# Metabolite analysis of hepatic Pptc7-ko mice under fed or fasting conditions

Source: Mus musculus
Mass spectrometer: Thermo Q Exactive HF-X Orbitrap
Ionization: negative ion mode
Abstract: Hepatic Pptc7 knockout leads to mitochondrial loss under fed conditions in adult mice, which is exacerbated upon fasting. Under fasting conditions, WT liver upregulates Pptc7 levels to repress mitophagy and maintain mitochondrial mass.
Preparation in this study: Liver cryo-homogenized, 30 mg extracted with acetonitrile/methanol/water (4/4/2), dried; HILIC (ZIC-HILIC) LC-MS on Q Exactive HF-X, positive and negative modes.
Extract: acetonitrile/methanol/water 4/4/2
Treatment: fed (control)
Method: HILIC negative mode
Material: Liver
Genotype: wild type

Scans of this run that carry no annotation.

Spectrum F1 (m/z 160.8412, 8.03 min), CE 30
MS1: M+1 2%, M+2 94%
{116.917, 6} | {125.899, 1} | {160.841, 100}

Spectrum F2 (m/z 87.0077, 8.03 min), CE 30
{59.013, 4} | {60.024, 2} | {72.992, 5} | {87.008, 100}

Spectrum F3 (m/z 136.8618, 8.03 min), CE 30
{136.832, 1} | {136.862, 100} | {136.891, 11}

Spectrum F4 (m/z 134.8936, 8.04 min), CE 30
{134.763, 1} | {134.865, 100} | {134.894, 12}

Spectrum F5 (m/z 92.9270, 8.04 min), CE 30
{65.013, 3} | {92.927, 100}

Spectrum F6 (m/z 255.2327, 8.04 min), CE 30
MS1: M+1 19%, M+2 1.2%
{219.845, 7} | {255.233, 100}

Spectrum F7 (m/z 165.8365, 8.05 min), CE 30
{66.009, 4} | {128.034, 1} | {165.837, 100}

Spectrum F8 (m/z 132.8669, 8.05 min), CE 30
{132.867, 100} | {132.899, 1} | {132.963, 1}

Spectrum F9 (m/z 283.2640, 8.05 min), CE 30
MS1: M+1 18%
{201.025, 1} | {283.264, 100}

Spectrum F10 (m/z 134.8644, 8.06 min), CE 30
{134.865, 100} | {134.894, 14} | {134.964, 1}

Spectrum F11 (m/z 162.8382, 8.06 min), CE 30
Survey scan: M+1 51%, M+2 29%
{118.992, 1} | {162.839, 100}

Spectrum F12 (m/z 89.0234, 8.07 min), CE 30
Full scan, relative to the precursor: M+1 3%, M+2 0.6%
{71.013, 3} | {87.008, 2} | {89.023, 100}

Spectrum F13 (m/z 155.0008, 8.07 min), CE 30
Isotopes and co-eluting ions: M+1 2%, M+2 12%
{59.013, 100} | {61.987, 5}

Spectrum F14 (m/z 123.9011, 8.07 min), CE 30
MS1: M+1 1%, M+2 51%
{123.875, 1} | {123.901, 100} | {123.993, 1}

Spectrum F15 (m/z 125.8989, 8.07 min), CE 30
{125.872, 1} | {125.899, 100}

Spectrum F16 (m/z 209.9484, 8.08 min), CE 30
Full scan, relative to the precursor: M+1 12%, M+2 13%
{61.987, 97} | {209.949, 100}

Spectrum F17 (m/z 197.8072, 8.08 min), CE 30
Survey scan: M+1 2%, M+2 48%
{160.841, 24} | {162.838, 60} | {197.807, 100}

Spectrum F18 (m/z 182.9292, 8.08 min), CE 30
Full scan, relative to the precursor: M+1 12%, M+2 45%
{61.987, 75} | {182.929, 100}

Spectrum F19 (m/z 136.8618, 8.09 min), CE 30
{136.862, 100} | {136.891, 40} | {136.963, 1}

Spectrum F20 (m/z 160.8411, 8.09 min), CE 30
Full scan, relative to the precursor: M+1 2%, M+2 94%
{116.917, 5} | {123.901, 1} | {125.899, 2} | {160.841, 100}

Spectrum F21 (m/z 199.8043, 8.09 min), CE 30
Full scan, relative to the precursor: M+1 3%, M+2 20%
{162.838, 44} | {164.835, 39} | {199.804, 100}

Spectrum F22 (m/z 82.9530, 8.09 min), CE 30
{55.018, 1} | {66.958, 4} | {82.953, 100}

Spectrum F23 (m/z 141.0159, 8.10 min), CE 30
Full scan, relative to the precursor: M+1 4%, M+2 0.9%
{59.013, 100} | {141.020, 6}

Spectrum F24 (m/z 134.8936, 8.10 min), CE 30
{134.865, 100} | {134.894, 35} | {134.963, 1} | {134.969, 1}

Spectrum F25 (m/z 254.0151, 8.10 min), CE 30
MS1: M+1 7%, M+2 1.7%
{61.987, 100} | {217.850, 8}

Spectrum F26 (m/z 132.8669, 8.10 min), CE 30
{132.768, 1} | {132.867, 100} | {132.899, 1} | {132.963, 1}

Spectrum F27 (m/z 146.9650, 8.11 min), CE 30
{57.975, 5} | {61.987, 100}

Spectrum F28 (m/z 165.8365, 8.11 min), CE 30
{66.009, 9} | {149.050, 1} | {165.837, 100}

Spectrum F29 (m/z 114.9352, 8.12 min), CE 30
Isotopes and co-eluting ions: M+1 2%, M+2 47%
{114.935, 100} | {114.958, 1}

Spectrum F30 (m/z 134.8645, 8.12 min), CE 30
{134.865, 100} | {134.894, 5} | {134.963, 1} | {134.970, 1}

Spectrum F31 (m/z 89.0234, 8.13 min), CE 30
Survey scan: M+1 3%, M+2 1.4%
{69.906, 1} | {71.013, 2} | {74.042, 1} | {87.008, 2} | {89.023, 100}

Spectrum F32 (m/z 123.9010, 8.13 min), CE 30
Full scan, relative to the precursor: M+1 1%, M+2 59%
{123.901, 100} | {123.992, 1}

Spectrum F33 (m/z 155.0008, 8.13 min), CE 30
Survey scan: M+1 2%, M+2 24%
{59.013, 100}

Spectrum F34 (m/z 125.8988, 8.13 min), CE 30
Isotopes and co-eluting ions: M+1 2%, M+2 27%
{125.899, 100}

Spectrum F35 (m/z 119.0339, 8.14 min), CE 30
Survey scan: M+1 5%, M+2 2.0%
{61.987, 100} | {74.878, 8} | {79.956, 53} | {87.969, 7} | {94.029, 25} | {112.932, 7} | {115.949, 8}

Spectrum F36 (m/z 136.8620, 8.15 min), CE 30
{94.979, 1} | {136.862, 100}

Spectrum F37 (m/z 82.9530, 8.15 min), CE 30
{55.018, 1} | {66.958, 4} | {82.953, 100}

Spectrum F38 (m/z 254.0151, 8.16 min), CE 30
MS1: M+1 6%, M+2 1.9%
{61.987, 100}

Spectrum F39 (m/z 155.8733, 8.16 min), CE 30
{57.975, 41} | {59.013, 20} | {60.016, 7} | {112.921, 4} | {155.873, 100}

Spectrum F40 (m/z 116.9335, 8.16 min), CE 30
{73.028, 1} | {99.925, 3} | {116.933, 100}

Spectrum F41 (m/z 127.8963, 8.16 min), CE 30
{127.896, 100} | {128.034, 23}

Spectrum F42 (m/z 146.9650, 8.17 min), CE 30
{57.974, 7} | {61.987, 100}

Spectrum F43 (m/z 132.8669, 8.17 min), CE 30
{132.867, 100} | {132.895, 1}

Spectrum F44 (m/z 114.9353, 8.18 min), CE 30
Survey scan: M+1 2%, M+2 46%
{114.856, 1} | {114.912, 1} | {114.935, 100}

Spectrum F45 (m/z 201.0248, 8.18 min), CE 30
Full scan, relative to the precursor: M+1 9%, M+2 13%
{59.013, 100} | {157.035, 13} | {201.025, 28}

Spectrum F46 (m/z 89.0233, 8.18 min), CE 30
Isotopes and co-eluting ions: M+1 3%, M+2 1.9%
{64.973, 1} | {71.013, 3} | {87.008, 2} | {89.023, 100}

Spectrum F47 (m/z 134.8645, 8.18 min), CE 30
{134.763, 1} | {134.865, 100} | {134.894, 1} | {134.969, 1}

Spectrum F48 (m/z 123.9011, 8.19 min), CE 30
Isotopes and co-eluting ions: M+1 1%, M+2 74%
{123.901, 100} | {123.988, 1}

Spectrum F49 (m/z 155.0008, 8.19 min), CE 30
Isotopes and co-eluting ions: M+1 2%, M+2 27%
{59.013, 100}

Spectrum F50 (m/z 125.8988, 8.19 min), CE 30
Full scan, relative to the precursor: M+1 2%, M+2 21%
{125.808, 2} | {125.899, 100} | {125.988, 1} | {125.994, 1}

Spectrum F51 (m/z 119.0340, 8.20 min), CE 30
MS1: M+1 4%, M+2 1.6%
{61.987, 100} | {66.001, 11} | {79.956, 59} | {85.871, 10} | {94.029, 19}

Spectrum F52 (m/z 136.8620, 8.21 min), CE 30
{94.980, 1} | {136.862, 100}

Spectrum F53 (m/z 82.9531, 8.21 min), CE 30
{66.958, 4} | {82.953, 100}

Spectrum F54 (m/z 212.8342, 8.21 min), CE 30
{114.935, 100} | {123.901, 24} | {212.834, 42}

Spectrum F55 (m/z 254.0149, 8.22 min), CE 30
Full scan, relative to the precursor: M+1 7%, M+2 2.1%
{61.987, 100}

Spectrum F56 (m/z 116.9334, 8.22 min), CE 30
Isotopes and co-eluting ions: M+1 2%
{73.028, 1} | {99.925, 2} | {116.933, 100}

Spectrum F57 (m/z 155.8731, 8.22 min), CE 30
{57.975, 41} | {59.013, 23} | {60.016, 8} | {112.921, 3} | {155.873, 100}

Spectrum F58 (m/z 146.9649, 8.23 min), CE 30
{57.975, 7} | {61.987, 100}

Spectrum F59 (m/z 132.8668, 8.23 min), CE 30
{132.768, 1} | {132.867, 100} | {132.969, 1}

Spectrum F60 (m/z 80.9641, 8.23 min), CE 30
{80.916, 3} | {80.964, 100} | {81.010, 1}
